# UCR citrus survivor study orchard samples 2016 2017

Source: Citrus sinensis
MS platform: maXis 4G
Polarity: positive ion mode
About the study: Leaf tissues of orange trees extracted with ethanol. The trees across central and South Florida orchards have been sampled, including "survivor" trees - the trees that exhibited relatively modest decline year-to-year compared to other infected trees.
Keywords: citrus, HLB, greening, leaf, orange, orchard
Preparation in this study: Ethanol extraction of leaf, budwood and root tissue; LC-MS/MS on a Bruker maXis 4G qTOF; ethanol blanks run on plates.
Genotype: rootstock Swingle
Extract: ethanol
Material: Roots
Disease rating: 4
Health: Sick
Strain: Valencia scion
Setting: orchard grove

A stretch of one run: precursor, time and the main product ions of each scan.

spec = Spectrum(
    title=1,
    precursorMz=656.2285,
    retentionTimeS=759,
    peaks=[(91.0569, 118), (149.0472, 122), (184.8933, 79), (190.8983, 109), (221.0827, 102), (223.0638, 279), (224.0648, 224), (225.0424, 523), (226.0498, 249), (239.0961, 179), (251.0947, 118), (267.0021, 106), (268.0067, 82), (283.0271, 106), (285.0131, 449), (297.0795, 111), (299.0620, 571), (302.0932, 116), (303.0219, 122), (308.2567, 86), (344.9738, 111), (355.0690, 999), (356.0700, 249), (357.0367, 88), (357.0706, 294), (358.0785, 113), (359.0259, 256), (359.0718, 100), (371.1017, 356), (372.0998, 376), (373.0913, 181), (445.1206, 104), (593.1557, 147), (594.1667, 88), (653.4597, 227), (654.4724, 125)]
)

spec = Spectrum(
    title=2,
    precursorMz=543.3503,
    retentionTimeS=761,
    peaks=[(80.9474, 60), (90.9760, 60), (134.8667, 54), (180.8762, 70), (187.0797, 52), (212.0736, 88), (219.0455, 52), (237.0268, 80), (245.1299, 70), (259.0829, 73), (260.1338, 60), (262.8809, 52), (268.2619, 54), (270.8487, 60), (273.1472, 65), (310.1269, 70), (313.1465, 132), (335.2024, 83), (339.1482, 57), (353.1790, 54), (353.2177, 114), (356.7693, 75), (381.1635, 93), (381.2030, 864), (382.2086, 283), (382.4035, 57), (405.2236, 54), (409.7591, 54), (458.7313, 60), (465.7009, 91), (481.1249, 80), (482.1075, 73), (505.4770, 57), (522.4897, 86), (541.3349, 62), (543.3475, 999)]
)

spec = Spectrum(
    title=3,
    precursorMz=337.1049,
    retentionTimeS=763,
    peaks=[(82.9453, 66), (107.0850, 46), (151.0956, 54), (190.9030, 42), (220.8212, 34), (262.2144, 48), (268.2700, 80), (288.8780, 36), (290.1869, 34), (297.1465, 38), (305.7681, 36), (306.8746, 40), (308.8987, 32), (310.0677, 108), (311.0707, 32), (318.8811, 36), (335.0530, 28), (335.1005, 108), (335.1553, 34), (335.3022, 42), (337.1048, 999)]
)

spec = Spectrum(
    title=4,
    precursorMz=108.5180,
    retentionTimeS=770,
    peaks=[(97.0118, 999), (106.0122, 593)]
)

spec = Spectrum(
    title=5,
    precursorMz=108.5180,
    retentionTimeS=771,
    peaks=[(88.0044, 322), (89.9077, 274), (97.0090, 999)]
)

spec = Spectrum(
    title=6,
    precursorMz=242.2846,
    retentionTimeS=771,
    peaks=[(85.1012, 120), (133.9741, 69), (161.9708, 76), (184.8936, 48), (185.0893, 113), (201.0787, 55), (202.9593, 89), (215.0646, 62), (228.8940, 124), (238.8738, 117), (242.2862, 999)]
)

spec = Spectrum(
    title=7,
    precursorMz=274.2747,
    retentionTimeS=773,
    peaks=[(83.0497, 89), (146.1165, 93), (172.0797, 140), (176.0736, 93), (185.9948, 82), (195.0666, 58), (195.2241, 58), (202.0899, 206), (215.1296, 70), (234.1119, 132), (235.1609, 78), (240.0658, 113), (256.1307, 179), (269.3109, 62), (269.8818, 74), (272.2199, 101), (274.2770, 999)]
)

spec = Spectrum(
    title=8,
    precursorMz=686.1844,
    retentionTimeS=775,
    peaks=[(87.0477, 93), (167.0561, 191), (190.9018, 79), (207.0306, 148), (209.0112, 157), (219.1777, 71), (223.0632, 844), (224.0602, 131), (225.0429, 740), (226.0354, 162), (227.0259, 116), (265.0233, 74), (266.9944, 88), (269.0006, 71), (281.0513, 147), (282.0486, 95), (283.0269, 110), (285.0073, 221), (287.0011, 121), (297.0835, 186), (299.0630, 999), (300.0593, 207), (301.0564, 155), (355.0146, 112), (355.0710, 749), (356.0708, 281), (359.0281, 281), (371.0998, 604), (372.0996, 141), (373.0857, 193), (429.0881, 202), (430.0831, 159), (431.0805, 97), (448.1064, 81), (622.4696, 71), (686.1805, 944)]
)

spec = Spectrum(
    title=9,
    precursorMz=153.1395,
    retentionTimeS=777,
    peaks=[(111.0699, 127), (111.0923, 138), (118.0263, 114), (124.0882, 83), (125.0710, 90), (133.9759, 76), (134.0550, 59), (136.1172, 65), (153.1360, 999)]
)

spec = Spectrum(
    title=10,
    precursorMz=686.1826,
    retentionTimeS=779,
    peaks=[(87.0446, 87), (97.0301, 85), (184.8951, 87), (190.8992, 92), (207.0240, 130), (208.0396, 79), (208.9133, 85), (223.0639, 788), (225.0455, 378), (228.0186, 74), (266.0179, 98), (281.0527, 135), (285.0118, 476), (297.0832, 206), (299.0631, 999), (300.0600, 330), (301.0621, 116), (337.1068, 77), (355.0700, 994), (356.0661, 283), (357.0649, 169), (358.0706, 108), (358.9945, 100), (371.0916, 172), (371.1291, 92), (372.1102, 267), (373.0776, 111), (373.1092, 166), (374.0708, 103), (393.2289, 100), (429.0878, 90), (445.1210, 111), (544.9485, 82), (683.5873, 98), (684.4861, 124), (686.1862, 727)]
)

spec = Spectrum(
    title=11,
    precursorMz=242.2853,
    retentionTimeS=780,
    peaks=[(111.1173, 103), (124.0867, 68), (142.1600, 84), (161.0550, 87), (175.0009, 110), (179.9635, 114), (189.0546, 266), (196.9716, 129), (200.0673, 167), (200.0969, 140), (221.8896, 72), (235.8750, 99), (242.2829, 999)]
)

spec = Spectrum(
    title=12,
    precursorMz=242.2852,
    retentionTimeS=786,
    peaks=[(90.9765, 51), (97.1024, 48), (107.9645, 51), (133.9579, 42), (160.9462, 45), (173.1082, 90), (179.9794, 51), (184.8932, 53), (188.0453, 45), (189.0195, 56), (189.0587, 37), (197.9934, 141), (202.8981, 65), (202.9928, 68), (203.0715, 124), (211.0866, 82), (227.1015, 48), (228.0435, 31), (242.2865, 999)]
)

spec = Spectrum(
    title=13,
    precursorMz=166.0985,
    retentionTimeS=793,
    peaks=[(83.0615, 127), (84.0435, 63), (84.0549, 131), (87.0428, 85), (124.0856, 648), (125.0806, 258), (133.9716, 85), (138.0656, 119), (142.9719, 80), (148.0762, 97), (149.0769, 144), (150.0899, 68), (166.0960, 999)]
)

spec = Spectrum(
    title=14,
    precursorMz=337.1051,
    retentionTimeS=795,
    peaks=[(83.0864, 67), (190.8962, 36), (226.9214, 28), (234.0926, 31), (280.1322, 26), (284.0584, 48), (290.0781, 25), (292.2283, 26), (294.8316, 36), (295.8041, 26), (296.0486, 31), (297.1833, 58), (308.1792, 25), (311.9790, 37), (312.1202, 26), (319.3081, 34), (335.1259, 30), (335.1468, 33), (335.2282, 48), (337.1059, 999)]
)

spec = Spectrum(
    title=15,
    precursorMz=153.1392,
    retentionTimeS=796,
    peaks=[(82.9430, 93), (112.0915, 89), (125.0840, 58), (153.1407, 999)]
)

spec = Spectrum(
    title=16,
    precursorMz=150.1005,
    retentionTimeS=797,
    peaks=[(80.9482, 116), (116.9751, 103), (135.0924, 81), (150.1022, 999)]
)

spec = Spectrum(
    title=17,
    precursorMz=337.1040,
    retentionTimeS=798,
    peaks=[(80.9408, 18), (95.0867, 23), (99.0789, 26), (101.0221, 22), (107.9651, 18), (123.1116, 22), (125.0965, 16), (125.9771, 12), (135.0577, 16), (165.9480, 26), (174.0978, 15), (182.8962, 14), (190.9027, 17), (195.8722, 12), (197.0140, 22), (198.1725, 16), (203.9824, 18), (208.9137, 12), (226.9606, 21), (240.2690, 18), (255.1900, 12), (279.2528, 12), (289.0158, 14), (294.1887, 20), (294.2458, 13), (303.1812, 14), (308.0774, 29), (321.3134, 17), (334.3153, 19), (334.6619, 9), (335.1452, 13), (335.1823, 20), (335.2151, 13), (337.1053, 999)]
)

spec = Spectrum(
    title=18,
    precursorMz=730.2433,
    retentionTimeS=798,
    peaks=[(149.0444, 131), (184.8892, 127), (207.0336, 186), (223.0663, 523), (225.0421, 357), (268.9870, 131), (283.0381, 238), (285.0116, 496), (286.0152, 353), (297.0846, 424), (299.0591, 285), (300.0662, 436), (355.0703, 983), (356.0691, 254), (357.0627, 258), (359.0273, 555), (360.0372, 456), (361.0211, 186), (371.1033, 559), (372.0513, 143), (372.0955, 186), (373.0992, 202), (429.0848, 999), (430.0841, 345), (445.1150, 400), (447.1075, 258), (600.5084, 135), (603.5353, 436), (605.5264, 182), (622.5775, 170), (667.1628, 131), (726.3216, 151), (726.5200, 202), (727.4731, 170), (727.5241, 266), (727.9600, 163)]
)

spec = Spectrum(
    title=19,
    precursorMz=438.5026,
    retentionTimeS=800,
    peaks=[(80.9509, 23), (180.8550, 33), (190.8180, 29), (196.0624, 36), (208.9103, 68), (212.0163, 30), (215.1774, 19), (216.9129, 35), (226.2160, 39), (233.0772, 27), (244.9260, 29), (263.1978, 25), (269.0481, 27), (269.1739, 23), (273.1057, 23), (292.8046, 17), (316.1974, 23), (348.1737, 17), (348.7801, 22), (359.1150, 20), (368.9948, 23), (390.1971, 20), (397.9818, 29), (399.7849, 22), (400.8519, 30), (408.1840, 25), (422.9009, 36), (436.2459, 27), (436.4500, 65), (438.5074, 999)]
)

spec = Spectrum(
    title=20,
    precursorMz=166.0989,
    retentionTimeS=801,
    peaks=[(80.9438, 57), (83.0613, 127), (122.0819, 65), (124.0723, 54), (124.0889, 176), (125.0552, 87), (125.0724, 187), (125.1083, 76), (126.0922, 57), (148.0538, 54), (148.0926, 162), (149.0764, 97), (166.0974, 999)]
)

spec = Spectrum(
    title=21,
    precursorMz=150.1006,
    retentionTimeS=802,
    peaks=[(80.9507, 111), (82.9466, 94), (108.9028, 73), (111.0678, 73), (123.0550, 98), (124.0866, 51), (133.0788, 94), (150.1039, 999)]
)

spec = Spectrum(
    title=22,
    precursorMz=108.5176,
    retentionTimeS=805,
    peaks=[(80.9392, 999)]
)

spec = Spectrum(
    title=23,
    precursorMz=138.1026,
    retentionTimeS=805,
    peaks=[(80.9482, 69), (95.0582, 73), (112.0733, 98), (119.9535, 87), (120.0432, 98), (120.0635, 116), (120.0847, 138), (122.0724, 80), (123.0859, 40), (138.0997, 999)]
)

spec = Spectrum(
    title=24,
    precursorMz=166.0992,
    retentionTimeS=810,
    peaks=[(80.9475, 51), (84.0435, 58), (96.0578, 98), (107.0577, 170), (109.0735, 119), (123.8480, 83), (124.0661, 90), (124.0896, 326), (126.0617, 65), (139.1020, 98), (149.0991, 94), (150.0960, 83), (166.0966, 999)]
)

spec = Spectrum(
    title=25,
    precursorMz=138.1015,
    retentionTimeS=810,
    peaks=[(78.9303, 53), (80.9487, 132), (96.0841, 66), (116.9666, 105), (123.0536, 55), (138.1014, 999)]
)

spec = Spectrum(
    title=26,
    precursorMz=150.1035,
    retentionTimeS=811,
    peaks=[(80.9477, 112), (109.0771, 59), (109.9294, 45), (122.0724, 69), (122.0969, 80), (134.0940, 75), (150.1021, 999)]
)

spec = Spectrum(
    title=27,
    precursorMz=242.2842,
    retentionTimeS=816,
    peaks=[(81.0366, 53), (107.9690, 162), (121.8681, 49), (135.9907, 56), (147.0938, 102), (154.0628, 64), (161.0960, 109), (165.0712, 74), (200.0418, 64), (200.0670, 67), (209.0936, 81), (215.1017, 85), (242.2820, 999)]
)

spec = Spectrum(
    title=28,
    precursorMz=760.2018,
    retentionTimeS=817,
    peaks=[(149.0449, 100), (192.0038, 72), (207.0320, 81), (223.0648, 541), (224.0658, 79), (225.0422, 594), (227.0403, 81), (266.9990, 136), (281.0504, 126), (283.0234, 119), (283.0554, 83), (285.0100, 238), (286.0105, 109), (287.0065, 83), (297.0862, 104), (299.0275, 87), (299.0622, 999), (300.0668, 281), (301.0549, 98), (355.0688, 563), (356.0086, 96), (356.0702, 296), (357.0686, 98), (359.0276, 224), (371.1014, 390), (372.1024, 220), (373.0754, 77), (373.1023, 209), (407.4368, 74), (429.0868, 264), (430.0908, 94), (432.0992, 81), (445.1206, 143), (446.1184, 75), (649.4081, 72), (760.1969, 635)]
)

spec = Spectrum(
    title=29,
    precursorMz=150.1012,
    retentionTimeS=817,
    peaks=[(80.9486, 207), (82.9422, 78), (84.0529, 52), (109.0525, 91), (109.0737, 61), (123.9739, 55), (124.0854, 61), (134.0745, 78), (135.0670, 55), (150.1029, 999)]
)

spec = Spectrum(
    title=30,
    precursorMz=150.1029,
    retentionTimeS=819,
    peaks=[(80.9443, 167), (82.9441, 47), (109.0776, 182), (110.0680, 113), (116.9725, 80), (132.0574, 105), (132.0772, 87), (133.0751, 84), (150.1043, 999)]
)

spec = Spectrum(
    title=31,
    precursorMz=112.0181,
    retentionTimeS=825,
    peaks=[(78.9987, 82), (88.0048, 282), (89.0043, 92), (97.0108, 999), (97.0817, 126), (98.0081, 374), (99.0082, 102), (99.9979, 92), (106.0152, 605), (107.0152, 228), (107.1454, 44), (109.0198, 170), (110.0160, 269)]
)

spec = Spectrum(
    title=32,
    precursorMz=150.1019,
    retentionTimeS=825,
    peaks=[(80.9482, 64), (82.9450, 56), (107.9717, 150), (108.9036, 72), (109.0591, 46), (109.0762, 72), (124.0790, 64), (133.0746, 70), (134.0714, 51), (135.0520, 46), (150.1039, 999)]
)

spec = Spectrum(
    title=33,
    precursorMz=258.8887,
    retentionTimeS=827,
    peaks=[(89.0599, 195), (90.9591, 126), (90.9773, 999), (123.1039, 113), (174.0647, 113), (176.1205, 163), (180.1183, 88), (189.0544, 126), (202.0931, 201), (205.0493, 126), (215.0360, 132), (217.1136, 107), (227.0770, 126), (229.0460, 352), (233.8950, 126), (240.0930, 138), (243.0710, 301), (244.0699, 113), (257.0735, 75), (257.1346, 88), (257.1568, 138)]
)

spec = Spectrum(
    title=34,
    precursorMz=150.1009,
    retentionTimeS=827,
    peaks=[(80.9485, 181), (82.9470, 106), (108.0801, 75), (110.0855, 62), (111.0668, 72), (121.9682, 99), (124.0870, 79), (133.0675, 86), (150.1014, 999)]
)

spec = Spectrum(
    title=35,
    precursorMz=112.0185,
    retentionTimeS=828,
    peaks=[(82.0284, 57), (88.0050, 619), (89.0026, 289), (96.9817, 70), (97.0110, 999), (98.0069, 790), (98.9506, 67), (100.0286, 98), (106.0163, 368), (107.0110, 190), (108.0122, 133), (109.0146, 111), (110.0164, 67)]
)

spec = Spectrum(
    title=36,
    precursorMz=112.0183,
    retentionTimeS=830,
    peaks=[(82.9376, 50), (88.0070, 281), (96.9841, 63), (97.0106, 999), (98.0093, 571), (100.0109, 166), (106.0153, 229), (107.0150, 247), (108.0143, 71), (109.0157, 53), (110.0192, 71), (112.0162, 66)]
)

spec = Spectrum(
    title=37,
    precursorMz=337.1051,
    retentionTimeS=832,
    peaks=[(131.0034, 32), (158.9339, 32), (167.9181, 22), (190.8509, 24), (191.9091, 25), (252.8797, 22), (310.0756, 28), (319.2876, 31), (335.2147, 25), (335.2928, 28), (337.1054, 999)]
)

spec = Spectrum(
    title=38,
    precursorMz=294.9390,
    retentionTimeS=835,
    peaks=[(80.9483, 89), (83.0864, 119), (90.9767, 760), (98.0996, 124), (104.0111, 154), (114.1374, 209), (120.0835, 179), (158.9625, 711), (159.9682, 139), (160.0365, 119), (176.9757, 99), (181.1949, 99), (182.8928, 164), (194.9238, 109), (210.8845, 99), (226.0718, 139), (226.1296, 109), (226.9536, 999), (227.2357, 55), (227.9558, 104), (231.0612, 114), (252.1124, 99), (252.2760, 99), (254.8535, 149), (266.1284, 159), (270.0866, 154), (276.1316, 134), (293.1760, 249), (293.2072, 164)]
)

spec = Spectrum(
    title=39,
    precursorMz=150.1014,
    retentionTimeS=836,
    peaks=[(80.9401, 87), (82.9451, 115), (107.9663, 155), (108.0550, 178), (109.0750, 48), (110.0839, 151), (150.1024, 999)]
)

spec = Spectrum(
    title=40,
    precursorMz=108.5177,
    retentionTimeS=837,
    peaks=[(98.9513, 999)]
)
